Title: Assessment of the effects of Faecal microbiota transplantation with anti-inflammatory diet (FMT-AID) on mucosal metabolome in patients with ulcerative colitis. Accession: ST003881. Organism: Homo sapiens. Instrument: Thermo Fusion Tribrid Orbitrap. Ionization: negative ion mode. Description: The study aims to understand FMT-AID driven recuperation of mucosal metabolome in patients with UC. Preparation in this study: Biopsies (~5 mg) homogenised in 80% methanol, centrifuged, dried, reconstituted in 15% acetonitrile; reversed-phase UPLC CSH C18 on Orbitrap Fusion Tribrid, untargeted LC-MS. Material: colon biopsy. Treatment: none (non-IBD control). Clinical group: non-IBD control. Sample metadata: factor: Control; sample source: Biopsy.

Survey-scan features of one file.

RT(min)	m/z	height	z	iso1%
6.38	322.9046	6.2e3	-	-
6.38	164.0716	5.9e3	-	-
6.38	184.9503	5.3e3	-	-
6.41	375.8781	1.7e4	-	-
6.41	544.2741	9.7e3	-	-
6.41	121.9439	9.7e3	-	-
6.41	462.0669	6.2e3	-	-
6.41	394.1248	5.4e3	-	-
6.44	146.9232	3.6e4	-	-
6.44	438.5667	1.4e4	-	-
6.44	607.0784	1.2e4	-	-
6.44	232.9351	7.6e3	-	-
6.44	195.0662	7.3e3	-	-
6.44	98.9642	6.8e3	-	-
6.44	208.0544	6.5e3	-	-
6.47	218.9824	2.6e4	-	-
6.47	359.8712	1.0e4	-	-
6.47	357.8732	7.5e3	-	-
6.50	102.9566	6.5e4	-	-
6.50	304.9141	5.8e4	-	-
6.50	91.0129	4.1e4	-	-
6.50	90.9934	3.9e4	-	-
6.50	601.2956	1.9e4	-	-
6.50	112.9832	8.3e3	-	-
6.50	318.1462	7.9e3	-	-
6.50	84.9905	5.6e3	-	-
6.53	872.4856	3.7e4	1	33
6.53	134.8648	9.1e3	-	-
6.53	156.8947	6.7e3	-	-
6.53	140.0117	6.4e3	-	-
6.53	197.9632	5.8e3	-	-
6.56	221.0104	1.3e4	-	-
6.56	241.1196	9.9e3	-	-
6.56	162.9338	9.7e3	-	-
6.56	330.2037	8.3e3	-	-
6.56	146.9829	7.6e3	-	-
6.56	237.0617	7.5e3	-	-
6.56	343.1989	6.8e3	-	-
6.59	421.0132	3.9e4	-	-
6.59	243.1715	2.9e4	-	-
6.59	438.0033	2.7e4	-	-
6.59	219.9516	1.6e4	-	-
6.59	286.1774	1.5e4	-	-
6.59	316.1880	1.1e4	-	-
6.59	252.9035	8.6e3	-	-
6.59	354.9574	8.4e3	-	-
6.59	200.9864	6.8e3	-	-
6.59	375.1299	6.4e3	-	-
6.59	323.0288	6.0e3	-	-
6.62	178.0509	1.1e4	-	-
6.62	289.9344	1.0e4	-	-
6.62	139.0148	7.0e3	-	-
6.62	374.9065	6.1e3	-	-
6.62	153.0556	5.5e3	-	-
6.64	339.1662	1.5e4	-	-
6.64	758.8694	1.2e4	-	-
6.64	300.1931	1.1e4	-	-
6.64	385.8678	5.4e3	-	-
6.64	330.9209	5.3e3	-	-
6.64	170.9442	5.0e3	-	-
6.67	178.9777	4.7e4	-	-
6.67	650.7916	4.7e4	2	83
6.67	402.1343	3.6e4	-	-
6.67	389.0411	3.2e4	-	-
6.67	145.9235	2.3e4	-	-
6.67	406.0312	1.7e4	-	-
6.67	429.2067	1.5e4	-	-
6.67	576.8641	1.2e4	-	-
6.67	327.0724	1.1e4	-	-
6.67	261.1247	8.6e3	-	-
6.67	114.0559	7.0e3	-	-
6.70	113.9888	3.4e4	-	-
6.70	502.1183	1.1e4	-	-
6.70	472.2413	7.6e3	-	-
6.70	231.8714	7.3e3	-	-
6.70	163.0611	6.5e3	-	-
6.70	324.8822	6.3e3	-	-
6.70	233.1032	6.1e3	-	-
6.73	188.0928	6.9e4	1	9
6.73	372.9016	3.5e4	-	-
6.73	174.9604	8.8e3	-	-
6.73	177.0192	6.8e3	-	-
6.76	91.0133	4.6e4	-	-
6.76	149.0243	3.7e4	-	-
6.76	112.9990	2.6e4	-	-
6.76	456.2467	2.5e4	-	-
6.76	213.0769	2.0e4	-	-
6.76	89.0336	1.7e4	-	-
6.76	376.1517	1.5e4	-	-
6.76	116.9425	7.8e3	-	-
6.76	150.9828	7.1e3	-	-
6.76	174.9821	6.8e3	-	-
6.76	160.0662	6.0e3	-	-
6.76	105.0191	5.8e3	-	-
6.76	279.8569	5.6e3	-	-
6.79	119.9468	2.8e4	-	-
6.79	437.2043	1.4e4	-	-
6.79	73.0293	8.8e3	-	-
6.79	174.8871	6.2e3	-	-
6.79	144.0301	5.6e3	-	-
6.82	250.0723	7.1e3	-	-
6.85	177.9569	2.0e4	-	-
6.85	327.1177	1.6e4	-	-
6.85	132.8677	1.4e4	-	-
6.85	326.2087	1.4e4	-	-
6.85	222.9501	1.2e4	-	-
6.85	176.9520	1.0e4	-	-
6.85	229.1195	9.1e3	-	-
6.85	181.9766	6.9e3	-	-
6.85	351.9050	6.5e3	-	-
6.85	234.9119	6.0e3	-	-
6.85	180.9125	6.0e3	-	-
6.85	208.0544	5.1e3	-	-
6.88	91.0133	3.6e4	-	-
6.88	176.9603	1.7e4	-	-
6.88	324.0583	1.1e4	-	-
6.88	215.0926	1.0e4	-	-
6.88	171.9863	5.6e3	-	-
6.91	385.2458	4.0e4	-	-
6.91	243.1716	3.3e4	-	-
6.91	89.0149	1.6e4	-	-
6.91	218.0493	7.0e3	-	-
6.91	112.0038	6.4e3	-	-
6.91	174.9303	6.2e3	-	-
6.91	115.0035	5.9e3	-	-
6.91	180.8996	5.3e3	-	-
6.94	211.9181	1.2e4	-	-
6.94	203.0925	9.3e3	-	-
6.94	137.0355	7.6e3	-	-
6.97	344.1829	1.9e4	-	-
6.97	330.9209	8.6e3	-	-
6.97	244.9479	6.4e3	-	-
6.97	170.9861	5.9e3	-	-
6.97	258.9601	5.6e3	-	-
6.97	181.9917	5.1e3	-	-
7.00	652.2953	3.5e4	1	32
7.00	154.0145	1.7e4	-	-
7.00	406.1357	1.6e4	-	-
7.00	228.9603	1.5e4	-	-
7.00	336.8908	9.3e3	-	-
7.00	213.1132	6.3e3	-	-
7.03	175.9594	4.2e4	-	-
7.03	394.1622	4.1e4	-	-
7.03	146.9232	3.7e4	-	-
7.03	196.9853	1.8e4	-	-
7.03	316.1880	1.5e4	-	-
7.03	193.9519	1.2e4	-	-
7.03	162.9823	8.9e3	-	-
7.03	500.2730	7.7e3	-	-
7.03	316.5318	7.5e3	-	-
7.06	363.1200	4.3e4	-	-
7.06	383.1925	1.6e4	-	-
7.06	784.4945	1.5e4	-	-
7.06	327.8594	7.4e3	-	-
7.06	180.0666	7.4e3	-	-
7.06	226.0650	4.7e3	-	-
7.09	91.0128	3.3e4	-	-
7.09	256.9553	2.8e4	-	-
7.09	358.1986	1.5e4	-	-
7.09	325.5372	1.2e4	-	-
7.09	150.9807	6.9e3	-	-
7.09	197.9632	6.0e3	-	-
7.09	205.0870	5.2e3	-	-
7.12	178.9490	2.9e4	-	-
7.12	241.1195	2.8e4	-	-
7.12	615.3474	1.9e4	-	-
7.12	233.0067	1.2e4	-	-
7.15	215.9218	1.8e4	-	-
7.15	544.2779	1.0e4	-	-
7.15	127.0035	6.4e3	-	-
7.15	102.9486	5.6e3	-	-
7.15	201.9061	5.4e3	-	-
7.18	385.8738	1.2e4	-	-
7.18	421.1367	1.2e4	-	-
7.18	159.0855	7.4e3	-	-
7.18	100.9258	7.2e3	-	-
7.18	134.9217	5.5e3	-	-
7.18	314.0236	5.4e3	-	-
7.21	206.9727	2.9e4	-	-
7.21	508.8766	2.0e4	-	-
7.21	257.1033	1.2e4	-	-
7.21	192.9935	7.8e3	-	-
7.21	207.0682	7.7e3	-	-
7.21	185.9111	6.2e3	-	-
7.21	257.9190	5.0e3	-	-
7.24	186.0771	1.8e4	-	-
7.24	401.2044	1.5e4	-	-
7.24	243.1351	1.3e4	-	-
7.24	216.0490	9.4e3	-	-
7.24	90.7731	9.2e3	-	-
7.24	462.0671	8.9e3	-	-
7.24	137.9911	6.7e3	-	-
7.24	320.8865	6.2e3	-	-
7.27	495.2099	6.6e4	1	21
7.27	144.0454	5.6e4	-	-
7.27	199.0588	2.3e4	-	-
7.27	293.1146	2.1e4	-	-
7.27	193.0142	1.3e4	-	-
7.27	351.9048	6.2e3	-	-
7.27	249.9640	5.7e3	-	-
